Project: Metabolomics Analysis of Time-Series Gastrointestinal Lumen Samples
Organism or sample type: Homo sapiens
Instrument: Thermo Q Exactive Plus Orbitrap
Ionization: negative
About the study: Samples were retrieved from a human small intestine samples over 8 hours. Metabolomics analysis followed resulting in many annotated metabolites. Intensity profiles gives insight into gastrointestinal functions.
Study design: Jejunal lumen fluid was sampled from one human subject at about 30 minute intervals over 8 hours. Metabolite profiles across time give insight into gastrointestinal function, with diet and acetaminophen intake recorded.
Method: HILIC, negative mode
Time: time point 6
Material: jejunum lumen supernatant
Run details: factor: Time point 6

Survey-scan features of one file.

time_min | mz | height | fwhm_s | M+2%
6.99 | 245.113 | 1.2e5 | 2 | -
6.99 | 436.160 | 8.1e4 | 2 | 29
7.00 | 378.202 | 5.6e5 | 3 | -
7.00 | 414.179 | 4.9e5 | 2 | 29
7.00 | 124.990 | 2.8e5 | 2 | -
7.00 | 99.007 | 2.7e5 | 7 | -
7.00 | 214.995 | 2.2e5 | 8 | 34
7.00 | 175.023 | 1.7e5 | 9 | -
7.00 | 111.007 | 1.3e5 | 8 | -
7.00 | 232.930 | 1.2e5 | 6 | -
7.00 | 85.028 | 9.9e4 | 8 | -
7.00 | 116.024 | 9.3e4 | 16 | -
7.00 | 168.835 | 7.8e4 | 7 | -
7.01 | 172.120 | 5.4e5 | 3 | -
7.01 | 187.940 | 4.0e5 | 5 | -
7.01 | 161.044 | 3.2e5 | 19 | -
7.01 | 87.007 | 1.8e5 | 6 | -
7.01 | 170.832 | 1.3e5 | 7 | -
7.01 | 61.987 | 1.3e5 | 8 | -
7.01 | 441.115 | 9.0e4 | 4 | 32
7.01 | 161.008 | 8.5e4 | 8 | -
7.01 | 172.829 | 7.5e4 | 7 | -
7.01 | 94.979 | 7.1e4 | 4 | -
7.01 | 133.013 | 3.2e5 | 5 | 5
7.01 | 129.018 | 2.9e5 | 8 | -
7.01 | 278.054 | 1.2e5 | 2 | -
7.01 | 269.054 | 7.9e4 | 2 | -
7.02 | 227.999 | 2.0e5 | 8 | -
7.02 | 102.955 | 1.2e5 | 3 | -
7.02 | 217.029 | 8.2e4 | 8 | -
7.02 | 173.003 | 8.1e4 | 8 | -
7.02 | 108.900 | 2.7e5 | 2 | -
7.02 | 142.997 | 2.5e5 | 3 | -
7.02 | 208.933 | 2.3e5 | 1 | -
7.02 | 208.985 | 2.0e5 | 4 | -
7.02 | 110.897 | 1.9e5 | 2 | -
7.02 | 210.930 | 8.8e4 | 1 | -
7.02 | 242.077 | 7.5e4 | 3 | -
7.03 | 112.984 | 3.6e5 | 2 | -
7.03 | 293.087 | 3.0e5 | 2 | 5
7.03 | 118.929 | 2.6e5 | 2 | -
7.03 | 339.092 | 2.1e5 | 2 | -
7.03 | 120.926 | 9.1e4 | 2 | -
7.03 | 172.956 | 8.4e4 | 2 | -
7.04 | 286.853 | 9.5e4 | 2 | -
7.06 | 112.984 | 1.8e5 | 2 | -
7.06 | 129.961 | 1.1e5 | 1 | -
7.07 | 212.920 | 1.7e5 | 7 | -
7.07 | 632.726 | 9.9e4 | 4 | -
7.07 | 550.763 | 8.2e4 | 5 | -
7.08 | 129.961 | 1.3e5 | 1 | -
7.09 | 380.842 | 4.0e5 | 6 | 29
7.09 | 296.881 | 5.4e5 | 6 | 22
7.09 | 464.803 | 2.1e5 | 6 | 41
7.09 | 548.765 | 1.8e5 | 5 | -
7.09 | 116.024 | 1.0e5 | 10 | -
7.11 | 99.007 | 8.8e4 | 1 | -
7.12 | 140.148 | 2.2e5 | 1 | -
7.12 | 214.047 | 9.5e4 | 2 | -
7.12 | 97.028 | 8.5e4 | 1 | -
7.12 | 65.013 | 7.3e4 | 4 | -
7.13 | 130.086 | 3.4e5 | 2 | -
7.13 | 112.984 | 2.9e5 | 3 | -
7.13 | 161.044 | 2.8e5 | 4 | -
7.13 | 100.932 | 1.0e5 | 2 | -
7.13 | 224.110 | 9.2e4 | 2 | 8
7.14 | 140.149 | 5.1e5 | 3 | -
7.14 | 101.023 | 1.1e5 | 3 | -
7.14 | 292.218 | 9.9e4 | 2 | -
7.14 | 283.066 | 4.3e5 | 3 | 2
7.14 | 97.028 | 3.5e5 | 3 | -
7.14 | 219.050 | 3.4e5 | 3 | -
7.14 | 99.007 | 2.8e5 | 3 | -
7.14 | 118.929 | 2.0e5 | 3 | -
7.14 | 243.061 | 1.7e5 | 3 | -
7.14 | 378.218 | 1.1e5 | 2 | -
7.15 | 69.033 | 9.2e4 | 3 | -
7.15 | 286.853 | 8.5e4 | 5 | -
7.16 | 327.092 | 8.5e4 | 3 | -
7.16 | 102.955 | 7.9e4 | 2 | -
7.16 | 116.927 | 1.3e5 | 2 | -
7.16 | 115.919 | 1.2e5 | 3 | -
7.17 | 118.929 | 2.3e5 | 5 | -
7.17 | 61.987 | 1.2e5 | 2 | -
7.17 | 120.926 | 7.5e4 | 6 | -
7.17 | 322.077 | 7.5e4 | 3 | -
7.17 | 160.060 | 7.2e4 | 4 | -
7.18 | 132.866 | 3.8e5 | 2 | -
7.20 | 108.900 | 8.4e4 | 4 | -
7.21 | 208.985 | 1.8e5 | 13 | 31
7.21 | 108.900 | 8.2e4 | 4 | -
7.22 | 132.866 | 4.8e5 | 2 | -
7.22 | 142.997 | 2.4e5 | 9 | -
7.22 | 173.008 | 1.9e5 | 16 | -
7.22 | 352.103 | 1.7e5 | 11 | -
7.22 | 134.864 | 3.6e5 | 23 | -
7.22 | 161.044 | 2.8e5 | 5 | -
7.22 | 136.862 | 1.4e5 | 24 | -
7.23 | 87.007 | 1.9e5 | 8 | -
7.23 | 85.028 | 7.8e4 | 2 | -
7.23 | 94.979 | 7.1e4 | 6 | -
7.24 | 92.926 | 1.3e5 | 3 | -
7.24 | 132.866 | 4.5e5 | 1 | -
7.24 | 94.923 | 9.3e4 | 15 | -
7.25 | 102.955 | 2.6e5 | 4 | -
7.25 | 111.007 | 9.0e4 | 5 | -
7.26 | 133.013 | 1.7e5 | 5 | -
7.26 | 132.866 | 4.5e5 | 5 | -
7.26 | 61.987 | 2.8e5 | 9 | -
7.26 | 161.044 | 2.8e5 | 4 | -
7.26 | 82.953 | 1.4e5 | 20 | -
7.26 | 170.832 | 9.4e4 | 5 | -
7.27 | 160.840 | 3.2e5 | 4 | -
7.27 | 146.937 | 8.2e4 | 29 | -
7.28 | 162.838 | 2.9e5 | 5 | -
7.28 | 164.835 | 9.0e4 | 5 | -
7.28 | 94.979 | 7.3e4 | 2 | -
7.28 | 133.013 | 2.5e5 | 1 | -
7.28 | 214.995 | 1.6e5 | 15 | -
7.28 | 128.958 | 1.1e5 | 5 | -
7.29 | 115.919 | 2.1e5 | 10 | -
7.29 | 116.024 | 1.1e5 | 7 | -
7.29 | 335.061 | 1.1e5 | 24 | -
7.29 | 129.018 | 3.5e5 | 10 | -
7.29 | 133.013 | 2.9e5 | 2 | -
7.29 | 191.055 | 2.5e5 | 20 | -
7.29 | 218.029 | 1.7e5 | 12 | -
7.29 | 331.079 | 1.2e5 | 5 | 29
7.29 | 100.002 | 8.7e4 | 13 | -
7.29 | 72.992 | 8.2e4 | 19 | -
7.30 | 215.055 | 2.7e5 | 3 | -
7.30 | 217.047 | 2.2e5 | 9 | 34
7.30 | 205.034 | 1.1e5 | 12 | -
7.30 | 111.007 | 8.8e4 | 8 | -
7.30 | 175.023 | 8.1e4 | 16 | -
7.31 | 154.997 | 1.0e5 | 13 | -
7.31 | 147.028 | 9.2e4 | 39 | -
7.31 | 261.061 | 4.2e5 | 4 | 2
7.31 | 191.018 | 3.7e5 | 24 | -
7.31 | 187.940 | 3.5e5 | 8 | -
7.31 | 133.013 | 2.8e5 | 2 | -
7.31 | 161.044 | 2.8e5 | 5 | -
7.31 | 256.058 | 1.3e5 | 8 | -
7.31 | 218.962 | 1.2e5 | 18 | -
7.31 | 232.931 | 1.2e5 | 7 | -
7.31 | 165.039 | 1.0e5 | 13 | -
7.31 | 94.979 | 8.3e4 | 29 | -
7.31 | 130.086 | 7.3e4 | 4 | -
7.32 | 102.955 | 2.3e5 | 4 | -
7.32 | 140.149 | 1.0e5 | 3 | -
7.32 | 381.095 | 1.0e5 | 3 | 26
7.33 | 335.053 | 1.2e5 | 3 | 42
7.33 | 85.028 | 1.1e5 | 15 | -
7.33 | 104.952 | 9.1e4 | 11 | -
7.33 | 174.955 | 7.9e4 | 15 | -
7.35 | 75.007 | 2.8e5 | 14 | -
7.36 | 210.930 | 3.0e5 | 14 | -
7.36 | 116.927 | 5.0e5 | 11 | -
7.37 | 132.866 | 4.0e5 | 3 | -
7.37 | 353.087 | 3.2e5 | 22 | -
7.37 | 102.955 | 2.9e5 | 6 | -
7.37 | 61.987 | 2.9e5 | 3 | -
7.37 | 245.066 | 2.9e5 | 11 | -
7.37 | 142.997 | 1.8e5 | 10 | -
7.37 | 286.911 | 1.1e5 | 14 | -
7.37 | 194.905 | 7.5e4 | 16 | -
7.38 | 232.924 | 1.1e5 | 16 | -
7.38 | 172.956 | 4.8e5 | 18 | -
7.39 | 222.097 | 3.4e5 | 3 | -
7.39 | 268.103 | 7.2e4 | 3 | -
7.39 | 104.952 | 9.8e4 | 3 | -
7.39 | 190.927 | 1.2e5 | 29 | -
7.39 | 144.922 | 1.2e5 | 15 | -
7.39 | 115.919 | 2.4e5 | 9 | -
7.39 | 116.024 | 1.1e5 | 6 | -
7.42 | 132.866 | 3.8e5 | 2 | -
7.42 | 329.063 | 1.1e5 | 3 | 29
7.42 | 293.087 | 8.8e4 | 3 | -
7.42 | 98.970 | 1.2e5 | 18 | -
7.43 | 144.922 | 1.2e5 | 4 | -
7.44 | 132.866 | 3.7e5 | 3 | -
7.44 | 71.012 | 1.5e5 | 3 | -
7.45 | 61.987 | 2.6e5 | 1 | -
7.45 | 329.087 | 7.8e4 | 4 | -
7.45 | 159.028 | 7.1e4 | 3 | -
7.46 | 113.023 | 2.8e5 | 3 | -
7.47 | 143.033 | 1.6e5 | 2 | -
7.48 | 101.023 | 2.4e5 | 4 | -
7.48 | 61.987 | 3.0e5 | 4 | -
7.48 | 102.955 | 2.5e5 | 5 | -
7.48 | 98.970 | 1.1e5 | 2 | -
7.49 | 113.023 | 4.2e5 | 2 | -
7.49 | 119.033 | 1.9e5 | 3 | -
7.51 | 143.033 | 3.8e5 | 3 | -
7.51 | 119.033 | 3.2e5 | 1 | -
7.51 | 144.922 | 1.3e5 | 7 | -
7.51 | 98.970 | 1.1e5 | 5 | -
7.52 | 100.932 | 4.1e5 | 22 | -
7.52 | 132.866 | 3.3e5 | 4 | -
7.52 | 87.007 | 3.1e5 | 3 | -
